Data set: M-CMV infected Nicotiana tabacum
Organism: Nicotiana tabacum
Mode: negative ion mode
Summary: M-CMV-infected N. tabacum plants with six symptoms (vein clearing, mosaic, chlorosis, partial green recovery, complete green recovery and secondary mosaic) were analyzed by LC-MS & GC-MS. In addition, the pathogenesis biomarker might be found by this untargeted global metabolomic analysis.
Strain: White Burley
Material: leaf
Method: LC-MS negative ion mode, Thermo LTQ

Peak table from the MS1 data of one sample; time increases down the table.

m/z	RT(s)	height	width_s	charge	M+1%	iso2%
407.2	221	1.4e3	4	-	-	-
258.3	221	1.3e3	4	-	-	-
212.1	221	1.0e3	12	-	-	-
351.3	221	7.1e2	2	-	-	-
698.4	221	7.2e3	3	1	38	14
851.3	221	2.4e3	2	1	50	-
111.1	221	2.1e3	6	-	-	-
720.4	221	1.5e3	3	-	-	-
721.5	221	1.2e3	3	-	-	-
312.2	221	8.0e2	2	-	-	-
206.5	222	1.5e3	6	-	-	-
542.4	222	1.3e3	6	-	-	-
420.4	222	1.0e3	2	-	-	-
742.3	222	9.9e2	5	1	64	-
564.9	222	9.5e2	4	-	-	-
305.1	222	8.1e2	5	-	-	-
355.2	222	7.9e2	3	-	-	-
375.3	222	1.4e3	3	-	-	-
517.3	222	1.4e3	3	-	-	-
585.4	222	9.4e2	5	-	-	-
595.1	222	9.0e2	3	-	-	-
449.3	223	3.4e3	4	1	41	-
542.9	223	1.3e3	4	-	-	-
565.3	223	1.2e3	4	-	-	-
541.4	223	1.0e3	5	-	-	-
564.5	223	9.3e2	12	-	-	-
791.4	223	9.0e2	3	-	-	-
509.4	223	3.3e3	3	1	44	-
435.2	223	3.2e3	3	-	-	-
268.1	223	2.0e3	2	-	-	-
86.2	223	1.4e3	27	-	-	-
948.2	223	1.2e3	3	-	-	-
510.3	223	1.0e3	4	-	-	-
270.2	223	9.4e2	3	-	-	-
463.2	224	6.1e3	2	1	25	19
223.1	224	2.3e3	3	-	-	-
884.4	224	1.7e3	2	1	39	-
508.7	224	1.4e3	4	-	-	-
714.5	224	9.3e2	3	-	-	-
381.3	224	2.3e3	3	-	-	-
425.3	224	1.9e3	3	-	-	-
891.1	224	1.6e3	2	-	-	-
339.3	224	1.4e3	3	-	-	-
364.3	224	1.0e3	2	-	-	-
661.2	224	8.7e2	6	-	-	-
372.3	224	8.5e2	6	-	-	-
404.2	224	7.8e2	9	-	-	-
221.0	225	4.4e3	2	-	-	-
595.4	225	1.2e3	11	-	-	-
371.3	225	1.1e3	3	-	-	-
424.4	225	8.7e2	7	-	-	-
647.2	225	8.6e2	5	-	-	-
275.1	225	8.5e2	4	-	-	-
803.4	225	4.9e3	2	1	44	22
321.3	225	2.3e3	2	-	-	-
243.1	225	2.2e3	5	-	-	-
625.1	225	1.1e3	5	1	44	-
273.0	225	9.1e2	5	-	-	-
428.4	225	8.6e2	6	-	-	-
253.1	226	6.7e3	2	-	-	-
580.5	226	1.9e3	1	-	-	-
546.4	226	1.6e3	2	-	-	-
379.2	226	1.2e3	4	-	-	-
582.4	226	1.0e3	2	1	52	-
625.5	226	9.6e2	6	1	48	-
293.3	226	4.1e3	2	-	-	-
88.2	226	3.3e3	44	-	-	-
938.1	226	2.6e3	2	1	61	-
195.2	226	1.7e3	2	-	-	-
617.4	226	1.7e3	2	-	-	-
337.3	226	1.3e3	2	-	-	-
517.3	227	6.3e3	2	1	33	-
289.3	227	3.6e3	2	1	21	-
444.4	227	2.0e3	3	-	-	-
407.3	227	1.4e3	3	-	-	-
354.3	227	1.1e3	2	-	-	-
903.1	227	7.5e2	5	-	-	-
140.1	227	7.2e2	45	-	-	-
461.3	228	6.8e3	2	1	28	-
487.4	228	2.1e3	2	-	-	-
696.5	228	1.9e3	2	1	38	-
533.3	228	9.8e2	4	-	-	-
695.7	228	9.4e2	4	-	-	-
563.3	228	8.3e2	6	-	-	-
787.3	228	7.8e2	1	-	-	-
409.0	228	7.1e3	3	-	-	-
347.3	228	5.9e3	2	1	29	-
820.5	228	4.8e3	2	-	-	-
821.3	228	4.2e3	3	1	40	-
361.0	228	2.7e3	3	-	-	-
388.1	228	2.2e3	2	-	-	-
475.3	228	2.2e3	3	1	38	-
387.3	228	2.1e3	3	-	-	-
983.1	228	2.0e3	2	-	-	-
363.2	228	1.9e3	2	-	-	-
740.8	228	1.7e3	3	-	-	-
313.4	228	1.7e3	4	-	-	-
362.3	228	1.1e3	2	-	-	-
852.3	228	8.8e2	3	-	-	-
442.1	228	7.4e2	9	-	-	-
